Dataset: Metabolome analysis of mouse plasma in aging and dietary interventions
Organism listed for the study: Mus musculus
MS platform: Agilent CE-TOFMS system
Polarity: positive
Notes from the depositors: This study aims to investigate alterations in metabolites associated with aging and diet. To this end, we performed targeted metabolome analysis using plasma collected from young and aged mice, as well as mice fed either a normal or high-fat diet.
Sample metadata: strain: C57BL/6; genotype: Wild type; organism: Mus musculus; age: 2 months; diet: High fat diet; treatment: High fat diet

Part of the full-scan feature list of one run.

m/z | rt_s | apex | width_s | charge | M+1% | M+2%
87.079 | 347 | 2.6e3 | 10 | - | - | -
457.346 | 348 | 2.7e3 | 13 | - | - | -
65.827 | 350 | 1.2e4 | 7 | - | - | -
66.644 | 350 | 4.3e3 | 5 | - | - | -
66.700 | 350 | 4.0e3 | 6 | - | - | -
68.021 | 352 | 4.2e3 | 16 | - | - | -
93.049 | 352 | 2.7e3 | 4 | - | - | -
66.884 | 353 | 3.4e3 | 6 | - | - | -
64.020 | 353 | 3.3e3 | 7 | - | - | -
66.625 | 354 | 4.4e3 | 5 | - | - | -
66.437 | 354 | 5.5e3 | 5 | - | - | -
83.149 | 354 | 2.8e3 | 4 | - | - | -
66.615 | 355 | 4.7e3 | 6 | - | - | -
457.353 | 355 | 3.1e3 | 21 | - | - | -
66.842 | 356 | 3.4e3 | 9 | - | - | -
165.059 | 360 | 3.4e3 | 33 | - | - | -
165.004 | 360 | 2.6e3 | 7 | - | - | -
162.996 | 361 | 3.5e3 | 15 | - | - | -
297.246 | 362 | 2.5e3 | 22 | - | - | -
66.024 | 363 | 8.6e3 | 7 | - | - | -
66.644 | 364 | 4.4e3 | 5 | - | - | -
64.017 | 365 | 3.7e3 | 39 | - | - | -
134.996 | 366 | 4.5e3 | 5 | - | - | -
117.010 | 366 | 2.7e3 | 40 | - | - | -
66.286 | 366 | 7.3e3 | 6 | - | - | -
51.105 | 368 | 2.7e3 | 132 | - | - | -
107.069 | 368 | 3.9e3 | 6 | - | - | -
68.021 | 368 | 3.9e3 | 7 | - | - | -
67.294 | 368 | 2.7e3 | 6 | - | - | -
369.302 | 370 | 4.2e3 | 14 | - | - | -
66.766 | 370 | 3.8e3 | 6 | - | - | -
83.149 | 371 | 2.9e3 | 21 | - | - | -
457.353 | 371 | 2.8e3 | 9 | - | - | -
66.253 | 372 | 7.7e3 | 13 | - | - | -
162.991 | 372 | 3.7e3 | 10 | - | - | -
117.007 | 372 | 2.7e3 | 8 | - | - | -
134.997 | 373 | 4.1e3 | 13 | - | - | -
413.324 | 373 | 3.7e3 | 131 | - | - | -
87.081 | 373 | 2.9e3 | 30 | - | - | -
66.277 | 376 | 7.1e3 | 5 | - | - | -
67.162 | 376 | 3.8e3 | 4 | - | - | -
66.563 | 376 | 5.1e3 | 7 | - | - | -
67.021 | 377 | 3.2e3 | 7 | - | - | -
162.990 | 377 | 3.1e3 | 5 | - | - | -
68.023 | 378 | 3.9e3 | 13 | - | - | -
68.076 | 378 | 2.8e3 | 11 | - | - | -
65.893 | 380 | 1.1e4 | 5 | - | - | -
441.190 | 382 | 9.9e3 | 8 | - | - | -
79.990 | 382 | 7.5e3 | 5 | - | - | -
70.989 | 382 | 7.4e3 | 3 | - | - | -
415.283 | 382 | 5.7e3 | 7 | - | - | -
341.246 | 382 | 5.1e3 | 7 | - | - | -
274.877 | 382 | 4.2e3 | 4 | - | - | -
357.240 | 382 | 3.5e3 | 6 | - | - | -
297.227 | 382 | 3.3e3 | 6 | - | - | -
106.949 | 383 | 1.1e4 | 5 | - | - | -
138.033 | 383 | 9.1e3 | 7 | - | - | -
327.229 | 383 | 7.1e3 | 7 | - | - | -
101.001 | 383 | 6.2e3 | 5 | - | - | -
190.912 | 383 | 5.6e3 | 4 | - | - | -
385.277 | 383 | 4.6e3 | 6 | 1 | 26 | 19
132.988 | 383 | 4.3e3 | 5 | - | - | -
283.205 | 383 | 3.9e3 | 6 | - | - | -
313.218 | 383 | 3.8e3 | 7 | - | - | -
429.305 | 383 | 3.6e3 | 6 | - | - | -
547.358 | 383 | 2.6e3 | 7 | - | - | -
124.923 | 384 | 5.8e3 | 4 | - | - | -
326.209 | 384 | 4.0e3 | 6 | - | - | -
503.338 | 384 | 3.0e3 | 7 | 1 | 36 | -
473.329 | 384 | 3.0e3 | 7 | - | - | -
371.255 | 384 | 7.1e3 | 6 | - | - | -
175.055 | 385 | 5.1e3 | 7 | - | - | -
269.191 | 385 | 3.6e3 | 7 | - | - | -
68.016 | 389 | 3.9e3 | 5 | - | - | -
385.284 | 389 | 2.8e3 | 13 | - | - | -
67.333 | 390 | 2.5e3 | 9 | - | - | -
67.021 | 390 | 3.2e3 | 5 | - | - | -
165.059 | 392 | 3.2e3 | 25 | - | - | -
66.945 | 392 | 3.1e3 | 10 | - | - | -
66.625 | 393 | 4.6e3 | 4 | - | - | -
385.292 | 393 | 2.8e3 | 65 | - | - | -
68.067 | 394 | 2.6e3 | 4 | - | - | -
297.239 | 396 | 2.7e3 | 7 | - | - | -
67.026 | 396 | 3.3e3 | 10 | - | - | -
107.069 | 397 | 3.7e3 | 5 | - | - | -
173.062 | 398 | 4.7e3 | 6 | - | - | -
64.016 | 401 | 3.6e3 | 11 | - | - | -
369.302 | 402 | 3.9e3 | 14 | - | - | -
377.330 | 403 | 3.2e3 | 19 | - | - | -
107.069 | 404 | 4.0e3 | 7 | - | - | -
66.964 | 404 | 3.1e3 | 5 | - | - | -
425.213 | 405 | 6.5e3 | 23 | - | - | -
297.239 | 405 | 2.7e3 | 8 | - | - | -
66.029 | 406 | 8.8e3 | 5 | - | - | -
74.136 | 407 | 2.6e3 | 18 | - | - | -
67.257 | 408 | 2.7e3 | 9 | - | - | -
66.024 | 408 | 8.5e3 | 4 | - | - | -
67.238 | 409 | 2.8e3 | 5 | - | - | -
489.318 | 411 | 4.7e3 | 4 | - | - | -
375.362 | 411 | 2.6e3 | 6 | - | - | -
70.066 | 412 | 9.3e3 | 4 | - | - | -
68.080 | 412 | 2.9e3 | 7 | - | - | -
419.384 | 412 | 2.8e3 | 5 | - | - | -
66.521 | 413 | 5.0e3 | 7 | - | - | -
65.921 | 414 | 9.6e3 | 7 | - | - | -
288.254 | 415 | 6.6e3 | 99 | - | - | -
66.597 | 415 | 4.6e3 | 5 | - | - | -
66.738 | 416 | 4.0e3 | 7 | - | - | -
67.309 | 416 | 2.6e3 | 5 | - | - | -
67.138 | 416 | 4.1e3 | 5 | - | - | -
68.019 | 416 | 3.8e3 | 5 | - | - | -
67.242 | 416 | 2.8e3 | 6 | - | - | -
165.059 | 417 | 3.6e3 | 13 | - | - | -
67.026 | 418 | 3.1e3 | 7 | - | - | -
117.006 | 418 | 2.5e3 | 5 | - | - | -
87.042 | 418 | 2.9e3 | 50 | - | - | -
93.052 | 420 | 2.7e3 | 69 | - | - | -
164.984 | 420 | 2.6e3 | 9 | - | - | -
162.991 | 420 | 3.4e3 | 25 | - | - | -
67.200 | 420 | 3.3e3 | 8 | - | - | -
66.752 | 421 | 3.8e3 | 5 | - | - | -
74.136 | 421 | 2.6e3 | 7 | - | - | -
67.318 | 421 | 2.6e3 | 4 | - | - | -
67.209 | 422 | 3.0e3 | 11 | - | - | -
68.015 | 422 | 3.9e3 | 5 | - | - | -
67.030 | 422 | 3.4e3 | 7 | - | - | -
93.051 | 422 | 2.8e3 | 45 | - | - | -
134.997 | 427 | 4.3e3 | 57 | - | - | -
66.230 | 428 | 8.5e3 | 9 | - | - | -
107.069 | 429 | 4.0e3 | 9 | - | - | -
251.073 | 430 | 3.2e3 | 99 | - | - | -
83.149 | 430 | 3.1e3 | 55 | - | - | -
153.031 | 432 | 6.5e3 | 145 | - | - | -
87.087 | 432 | 6.3e3 | 17 | - | - | -
107.072 | 432 | 3.8e3 | 10 | - | - | -
67.219 | 432 | 2.9e3 | 8 | - | - | -
457.352 | 433 | 2.8e3 | 39 | - | - | -
66.427 | 435 | 5.9e3 | 6 | - | - | -
66.926 | 436 | 3.4e3 | 9 | - | - | -
68.017 | 436 | 4.3e3 | 12 | - | - | -
66.254 | 437 | 8.2e3 | 11 | - | - | -
173.063 | 438 | 2.6e3 | 10 | - | - | -
133.035 | 440 | 7.4e3 | 99 | - | - | -
116.986 | 440 | 4.4e3 | 59 | - | - | -
67.261 | 440 | 2.8e3 | 4 | - | - | -
51.105 | 440 | 2.6e3 | 17 | - | - | -
117.010 | 441 | 2.7e3 | 23 | - | - | -
75.082 | 442 | 6.0e3 | 5 | - | - | -
457.346 | 442 | 2.6e3 | 11 | - | - | -
107.069 | 444 | 4.1e3 | 9 | - | - | -
68.076 | 444 | 2.8e3 | 8 | - | - | -
297.239 | 444 | 2.7e3 | 8 | - | - | -
205.196 | 446 | 8.1e3 | 99 | - | - | -
83.149 | 446 | 2.9e3 | 5 | - | - | -
66.306 | 447 | 7.2e3 | 4 | - | - | -
66.766 | 447 | 3.9e3 | 5 | - | - | -
162.996 | 448 | 2.7e3 | 5 | - | - | -
369.295 | 448 | 3.6e3 | 9 | - | - | -
67.266 | 448 | 2.7e3 | 5 | - | - | -
66.733 | 452 | 4.0e3 | 3 | - | - | -
67.167 | 452 | 3.4e3 | 5 | - | - | -
107.073 | 452 | 3.9e3 | 11 | - | - | -
316.287 | 452 | 3.4e3 | 99 | - | - | -
152.130 | 452 | 3.2e3 | 99 | - | - | -
66.230 | 453 | 8.1e3 | 7 | - | - | -
377.330 | 453 | 3.5e3 | 77 | - | - | -
65.958 | 454 | 9.4e3 | 5 | - | - | -
162.991 | 454 | 3.1e3 | 5 | - | - | -
134.997 | 456 | 4.0e3 | 11 | - | - | -
66.024 | 456 | 8.8e3 | 7 | - | - | -
97.212 | 456 | 3.4e3 | 6 | - | - | -
75.079 | 458 | 6.3e3 | 205 | - | - | -
66.672 | 460 | 4.3e3 | 3 | - | - | -
162.995 | 461 | 3.3e3 | 7 | - | - | -
117.010 | 461 | 2.8e3 | 27 | - | - | -
267.229 | 461 | 2.5e3 | 6 | - | - | -
165.059 | 462 | 3.6e3 | 7 | 1 | 21 | -
67.030 | 462 | 3.1e3 | 5 | - | - | -
66.427 | 462 | 5.7e3 | 5 | - | - | -
107.069 | 464 | 4.0e3 | 5 | - | - | -
66.846 | 464 | 3.6e3 | 5 | - | - | -
64.980 | 464 | 2.8e3 | 7 | - | - | -
93.051 | 465 | 2.7e3 | 24 | - | - | -
66.230 | 467 | 8.6e3 | 11 | - | - | -
97.211 | 467 | 2.7e3 | 5 | - | - | -
297.239 | 467 | 2.6e3 | 23 | - | - | -
66.653 | 468 | 4.5e3 | 5 | - | - | -
457.347 | 468 | 2.7e3 | 17 | - | - | -
65.939 | 470 | 9.9e3 | 5 | - | - | -
165.004 | 470 | 2.6e3 | 7 | - | - | -
66.324 | 472 | 6.6e3 | 5 | - | - | -
66.865 | 472 | 3.5e3 | 5 | - | - | -
369.295 | 472 | 3.7e3 | 7 | - | - | -
66.305 | 473 | 6.8e3 | 7 | - | - | -
162.991 | 473 | 3.2e3 | 11 | - | - | -
73.064 | 475 | 6.5e3 | 460 | - | - | -
66.231 | 476 | 8.4e3 | 6 | - | - | -
107.069 | 476 | 3.8e3 | 7 | - | - | -
197.224 | 476 | 2.5e3 | 8 | - | - | -
403.237 | 477 | 6.7e3 | 99 | - | - | -
